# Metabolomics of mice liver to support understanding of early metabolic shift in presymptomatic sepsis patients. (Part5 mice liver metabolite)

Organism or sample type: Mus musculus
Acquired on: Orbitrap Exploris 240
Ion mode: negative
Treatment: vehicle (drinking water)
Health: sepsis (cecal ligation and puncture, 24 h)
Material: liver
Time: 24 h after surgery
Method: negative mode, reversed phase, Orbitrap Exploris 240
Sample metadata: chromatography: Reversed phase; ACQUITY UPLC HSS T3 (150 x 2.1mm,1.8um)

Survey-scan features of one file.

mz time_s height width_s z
195.811 261 5.1e4 6 -
283.856 261 4.9e4 6 -
242.887 261 4.6e4 5 -
265.851 261 4.5e4 10 -
143.884 261 3.9e4 6 -
295.882 261 3.9e4 5 -
656.715 261 7.6e4 5 -
231.871 261 7.5e4 12 -
165.844 261 4.8e4 4 -
309.856 261 3.6e4 6 -
307.856 262 1.6e5 129 -
453.786 262 6.0e4 6 1
498.784 262 4.6e4 5 -
336.859 263 2.5e5 12 1
155.874 263 2.2e5 11 -
136.863 263 1.2e5 10 -
326.830 263 1.0e5 13 1
207.976 263 4.0e4 18 -
554.719 263 3.7e4 4 -
178.880 263 3.6e4 6 -
137.036 263 3.6e4 4 -
362.042 264 1.0e5 4 -
341.984 264 9.7e4 3 -
352.013 264 7.4e4 4 -
343.981 264 6.8e4 2 -
350.937 264 6.0e4 3 -
244.130 264 5.3e4 3 -
340.908 264 4.5e4 3 -
262.087 264 4.3e4 3 -
317.044 264 4.0e4 3 -
342.905 264 3.8e4 3 -
352.934 264 3.7e4 5 -
267.099 265 1.4e5 3 -
315.968 265 1.0e5 3 -
305.939 265 8.9e4 3 -
314.960 265 7.1e4 3 -
425.922 265 7.0e4 3 -
370.994 265 6.7e4 3 -
187.109 265 5.4e4 3 -
360.965 265 5.2e4 4 -
392.976 265 3.7e4 3 -
325.997 266 2.4e5 3 1
98.907 266 3.8e4 11 -
336.168 266 1.5e5 3 -
210.885 266 5.0e4 12 -
92.920 266 4.6e4 10 -
126.881 267 2.1e5 9 -
136.910 267 2.0e5 10 -
180.900 267 2.0e5 12 -
170.871 267 1.9e5 6 -
128.878 267 1.4e5 11 -
172.868 267 1.3e5 13 -
164.836 267 1.1e5 9 -
183.848 267 1.1e5 5 -
181.037 267 8.7e4 3 -
248.887 267 8.2e4 5 -
153.900 267 6.7e4 5 -
197.890 267 6.4e4 5 -
138.907 267 6.4e4 13 -
189.858 267 6.2e4 5 -
193.877 267 5.9e4 13 -
258.916 267 5.8e4 13 -
149.887 267 5.2e4 13 -
163.929 267 4.2e4 11 -
168.836 267 4.1e4 11 -
328.828 267 3.9e4 11 -
308.865 267 3.8e4 12 -
219.845 268 1.8e5 4 -
205.065 268 1.7e5 3 -
157.872 268 1.5e5 11 -
187.861 268 1.1e5 5 -
170.833 268 7.8e4 4 -
238.858 268 7.7e4 5 -
231.099 268 6.9e4 3 -
240.855 268 5.1e4 7 -
197.808 268 5.0e4 3 -
159.869 268 4.3e4 10 -
275.880 268 4.2e4 4 -
212.882 268 3.8e4 10 -
205.840 268 2.6e5 3 -
219.081 268 2.3e5 3 -
207.837 268 2.3e5 3 -
229.874 268 2.0e5 4 -
221.842 268 1.2e5 4 -
180.973 268 1.1e5 19 -
219.863 268 9.8e4 3 -
199.899 268 9.3e4 3 -
163.847 268 9.2e4 3 -
161.850 268 9.2e4 3 -
267.146 268 9.0e4 3 -
209.834 268 8.1e4 3 -
182.897 268 7.4e4 13 -
293.885 268 7.4e4 3 -
238.875 268 7.3e4 3 -
255.822 268 6.6e4 3 -
211.918 268 6.3e4 4 -
187.873 268 6.1e4 3 -
129.867 268 5.9e4 4 -
148.879 268 5.9e4 3 -
257.819 268 5.5e4 3 -
364.003 268 5.3e4 3 -
656.715 268 5.1e4 3 -
189.870 268 5.1e4 3 -
353.974 268 4.8e4 3 -
213.873 268 4.5e4 3 -
226.901 268 4.5e4 4 -
265.851 268 4.5e4 3 -
228.846 268 4.3e4 3 -
195.811 268 4.3e4 3 -
265.890 268 4.1e4 3 -
308.162 269 1.3e5 3 -
258.182 270 5.0e4 3 -
188.941 270 1.8e5 3 1
343.995 270 1.5e5 5 1
649.094 270 1.3e5 3 1
229.937 270 1.2e5 3 -
332.146 270 9.8e4 4 -
143.952 270 9.0e4 3 -
711.071 270 9.0e4 3 -
669.061 270 8.6e4 3 1
299.919 270 7.0e4 4 -
141.936 270 5.8e4 3 -
186.934 270 5.0e4 4 -
664.056 271 2.9e5 3 2
633.127 271 2.8e5 3 1
103.040 271 2.4e5 3 -
232.931 271 2.4e5 3 -
111.009 271 2.0e5 3 -
665.564 271 1.3e5 3 1
764.989 271 1.3e5 3 1
637.602 271 1.2e5 3 -
692.023 271 9.6e4 3 2
157.931 271 9.3e4 3 -
185.947 271 8.5e4 3 -
175.942 271 8.2e4 4 -
673.073 271 7.6e4 3 -
663.068 271 7.4e4 3 -
133.014 271 7.3e4 3 -
687.046 271 7.2e4 3 1
676.054 271 7.0e4 3 2
706.068 271 5.0e4 3 -
68.128 271 5.0e4 3 -
73.897 271 4.7e4 3 -
211.109 271 4.1e4 18 -
189.940 271 4.0e4 5 -
237.934 272 1.5e5 3 -
247.962 272 1.4e5 3 -
136.910 272 1.3e5 2 -
227.905 272 8.7e4 4 -
375.182 272 8.2e4 3 -
229.902 272 4.8e4 5 -
239.931 272 4.3e4 4 -
203.973 272 3.9e4 3 -
521.284 273 7.3e4 3 -
320.092 273 5.0e4 3 -
108.020 274 2.3e5 3 -
313.959 274 2.2e5 3 -
152.023 274 1.3e5 3 -
163.941 274 1.0e5 5 -
337.960 274 8.7e4 3 -
250.951 274 7.9e4 3 -
442.887 274 5.6e4 3 -
279.954 274 4.5e4 3 -
298.956 274 3.6e4 3 -
293.885 274 3.6e4 3 -
227.894 274 2.5e5 3 -
217.866 274 2.4e5 5 -
239.903 274 1.6e5 4 -
250.922 274 1.5e5 5 -
395.205 274 1.4e5 3 -
286.928 274 1.3e5 3 -
276.899 274 1.1e5 3 -
278.896 274 7.5e4 3 -
123.902 274 5.8e4 5 -
248.903 274 5.5e4 3 -
396.881 274 4.9e4 3 -
303.913 274 4.2e4 3 -
285.908 274 4.1e4 3 -
318.938 274 4.0e4 3 -
127.870 275 2.2e5 5 -
248.925 275 1.9e5 5 -
219.845 275 1.3e5 5 -
308.125 276 1.6e5 3 -
295.094 276 9.5e4 3 -
302.045 276 2.5e5 3 -
383.990 276 2.1e5 3 -
162.982 276 2.0e5 8 -
281.114 276 1.9e5 3 -
331.036 276 1.8e5 3 -
371.921 276 1.7e5 4 -
116.929 276 1.7e5 64 -
332.959 276 1.5e5 3 -
390.933 276 1.5e5 4 -
152.035 276 1.4e5 3 -
311.050 276 1.3e5 3 -
333.094 276 1.2e5 2 -
410.974 276 1.1e5 3 -
344.987 276 1.0e5 2 -
578.017 276 9.5e4 3 -
395.096 276 8.7e4 3 -
187.109 276 6.9e4 2 -
577.023 276 6.1e4 3 -
487.909 276 5.9e4 3 -
423.047 276 5.8e4 2 -
269.059 276 5.5e4 2 -
442.912 276 5.5e4 3 -
437.967 276 5.4e4 4 -
129.019 276 5.1e4 3 -
427.938 276 4.8e4 4 -
126.905 276 4.7e4 4 -
355.045 276 4.4e4 2 -
333.032 276 4.3e4 3 -
203.087 276 3.8e4 3 -
350.994 276 3.7e4 3 -
488.917 277 2.2e5 3 1
347.109 277 2.1e5 3 -
136.863 277 1.6e5 27 -
231.099 277 1.5e5 2 -
153.030 277 1.0e5 3 -
385.989 277 9.1e4 3 -
334.955 277 5.7e4 3 -
340.992 277 4.1e4 3 -
219.081 278 2.3e5 3 -
375.960 278 7.3e4 5 -
445.943 278 5.6e4 5 -
400.021 278 5.3e4 3 -
400.962 278 5.3e4 5 -
276.102 279 6.2e4 3 -
319.067 280 1.4e5 3 -
440.038 280 5.3e4 3 -
304.869 281 1.5e5 164 -
403.068 281 7.9e4 3 -
358.071 281 5.7e4 3 -
103.920 281 3.6e4 23 -
163.941 282 9.6e4 23 -
179.936 282 7.0e4 25 -
453.786 282 6.5e4 24 1
98.907 282 4.5e4 24 -
307.856 283 1.5e5 25 -
580.274 283 9.0e4 3 -
237.934 283 7.7e4 8 -
247.962 283 6.7e4 7 -
227.905 283 6.5e4 4 -
229.902 283 4.7e4 7 -
185.884 283 3.8e4 10 -
336.859 283 2.7e5 25 -
157.872 283 2.4e5 13 -
258.182 283 1.5e5 3 -
231.871 283 8.8e4 25 -
482.790 283 5.9e4 9 1
159.869 283 5.8e4 8 -
178.880 283 4.4e4 20 -
229.874 284 2.6e5 24 -
256.955 284 1.3e5 16 -
201.088 284 5.6e4 3 -
275.880 284 5.1e4 24 -
304.152 284 4.2e4 3 -
180.900 285 2.5e5 24 -
136.910 285 2.4e5 24 -
128.878 285 1.7e5 10 -
292.167 285 2.6e5 3 1
356.000 285 1.7e5 2 -
366.029 285 1.5e5 3 -
376.057 285 1.5e5 3 -
187.109 285 1.2e5 3 -
249.091 285 1.1e5 3 -
357.997 285 9.4e4 3 -
331.060 285 9.0e4 3 -
344.866 285 4.5e4 17 -
316.801 285 4.3e4 7 -
228.960 285 3.9e4 15 -
524.149 286 5.2e4 3 -
302.135 287 4.6e4 4 -
267.848 287 4.6e4 20 -
137.036 287 3.9e4 17 -
436.969 288 1.5e5 3 -
463.906 288 1.4e5 3 -
301.131 288 1.3e5 4 -
536.894 288 7.3e4 3 -
231.099 288 5.2e4 4 -
461.909 289 2.2e5 3 -
471.938 289 9.5e4 3 -
481.967 289 8.1e4 3 -
210.885 289 4.9e4 25 -
435.961 289 4.6e4 3 -
212.882 289 4.3e4 24 -
233.931 290 1.0e5 24 -
226.900 290 4.2e4 23 -
352.853 290 3.9e4 23 -
286.189 290 1.2e5 4 -
656.715 290 5.3e4 17 -
91.912 290 4.5e4 24 -
213.915 290 4.1e4 23 -
160.893 290 4.0e4 25 -
498.785 290 3.8e4 22 -
384.098 292 1.1e5 3 -
309.109 292 8.1e4 3 -
328.828 292 6.3e4 13 -
236.079 292 5.2e4 3 -
277.086 292 4.3e4 4 -
554.719 292 4.2e4 25 -
297.827 292 4.1e4 23 -
153.900 292 8.6e4 13 -
221.842 293 1.7e5 24 -
179.021 293 5.4e4 3 -
376.066 294 1.1e5 3 -
189.870 294 5.6e4 14 -
197.902 295 2.7e5 23 -
211.918 295 1.6e5 18 -
100.934 295 1.6e5 9 -
163.847 295 1.5e5 14 -
161.850 295 1.4e5 14 -
209.834 295 1.3e5 12 -
123.902 295 1.2e5 23 -
129.936 295 1.1e5 9 -
238.875 295 1.1e5 13 -
129.867 295 9.3e4 22 -
148.879 295 9.1e4 13 -
199.899 295 8.8e4 24 -
465.787 295 7.9e4 24 -
167.928 295 7.6e4 23 -
248.904 295 7.4e4 17 -
293.885 295 7.1e4 16 -
223.902 295 7.0e4 23 -
133.907 295 6.9e4 23 -
153.913 295 6.6e4 23 -
213.873 295 6.5e4 13 -
144.923 295 6.4e4 16 -
123.878 295 6.3e4 22 -
228.846 295 6.3e4 17 -
303.913 295 6.2e4 16 -
173.926 295 6.1e4 9 -
275.918 295 5.2e4 9 -
283.856 295 5.0e4 12 -
230.843 295 4.5e4 13 -
246.965 295 4.2e4 18 -
242.887 295 4.1e4 14 -
158.908 295 4.1e4 16 -
141.913 295 4.1e4 23 -
496.790 295 4.0e4 24 -
143.884 295 3.9e4 14 -
122.894 295 3.6e4 18 -
187.873 295 9.1e4 21 -
511.793 295 9.0e4 24 1
197.808 295 8.8e4 22 -
252.916 295 5.1e4 16 -
240.872 295 4.5e4 12 -
265.890 295 4.3e4 14 -
361.961 296 1.2e5 3 -
371.990 296 9.5e4 3 -
351.932 296 9.3e4 3 -
568.139 296 6.5e4 3 -
199.805 296 4.9e4 18 -
251.104 297 1.4e5 3 -
223.840 297 3.7e4 13 -
219.845 297 2.7e5 24 -
255.822 297 9.9e4 24 -
195.811 297 8.3e4 14 -
265.851 297 6.3e4 24 -
201.889 297 5.8e4 14 -
165.844 297 4.6e4 13 -
285.853 297 3.7e4 12 -
170.833 298 1.3e5 27 -
210.867 298 3.8e4 7 -
653.156 300 1.5e5 3 1
320.092 300 2.2e5 3 -
346.047 300 2.1e5 3 -
336.018 300 1.9e5 3 -
325.989 300 1.3e5 2 -
327.986 300 8.7e4 3 -
383.114 300 8.4e4 3 -
172.830 300 6.6e4 26 -
126.881 301 2.8e5 13 -
170.871 301 2.7e5 13 -
172.868 301 1.7e5 13 -
187.861 301 1.6e5 14 -
326.830 301 1.5e5 13 -
238.858 301 1.2e5 7 -
248.887 301 1.0e5 7 -
189.858 301 9.8e4 14 -
197.890 301 9.2e4 23 -
182.897 301 9.0e4 25 -
138.907 301 7.9e4 13 -
240.855 301 7.5e4 8 -
149.887 301 7.0e4 8 -
207.919 301 5.2e4 24 -
163.929 301 4.6e4 13 -
137.036 301 3.8e4 3 -
286.188 302 1.8e5 3 -
429.127 302 1.4e5 3 -
245.096 302 7.4e4 3 -
429.912 302 9.4e4 5 -
383.043 303 1.2e5 3 -
188.942 303 9.6e4 5 1
339.838 303 9.6e4 9 -
427.915 303 8.5e4 5 -
205.035 303 8.2e4 3 -
657.061 303 8.1e4 3 -
157.931 303 6.9e4 4 -
229.937 303 6.6e4 7 -
